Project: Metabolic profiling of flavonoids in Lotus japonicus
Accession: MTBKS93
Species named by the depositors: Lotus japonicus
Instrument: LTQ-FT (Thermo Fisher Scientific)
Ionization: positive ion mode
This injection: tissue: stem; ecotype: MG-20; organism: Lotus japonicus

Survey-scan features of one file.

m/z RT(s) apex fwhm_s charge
363.1413 1531 1.2e5 10 1
346.1147 1531 8.6e4 10 1
272.1924 1531 4.7e4 7 -
935.4088 1531 4.5e4 8 2
295.2684 1533 7.4e4 11 -
419.1202 1534 6.3e4 10 1
436.1468 1534 5.8e4 10 1
441.1022 1534 3.9e4 10 -
261.1319 1534 3.1e4 11 -
376.0340 1534 2.1e4 41 -
284.2079 1535 6.6e4 34 -
323.0750 1536 2.0e4 9 -
252.2179 1537 1.0e5 11 -
295.2684 1537 7.1e4 4 -
498.1814 1537 2.4e4 8 -
250.2104 1537 4.5e4 12 -
382.1723 1539 4.8e4 9 1
387.1278 1539 4.1e4 9 -
347.1350 1539 2.2e4 9 -
272.1924 1540 4.4e4 12 -
261.1319 1541 3.3e4 19 -
469.3558 1542 9.8e4 74 1
305.1583 1543 3.9e4 12 -
459.1517 1543 2.0e4 8 -
530.2845 1544 5.7e4 10 1
250.2103 1544 4.4e4 15 -
538.1791 1546 2.0e4 9 -
322.2964 1547 2.0e4 18 -
252.2179 1548 9.5e4 18 1
565.2516 1551 3.4e4 8 1
294.2609 1551 2.3e4 8 -
295.2684 1552 7.3e4 15 1
283.1762 1554 1.9e4 53 -
514.2894 1554 2.3e4 8 -
474.1263 1554 2.1e4 8 -
317.1219 1556 3.8e4 7 -
312.1665 1558 3.3e4 8 -
372.2546 1559 5.1e4 5 -
250.2104 1563 3.8e4 9 -
585.2179 1563 2.3e4 7 -
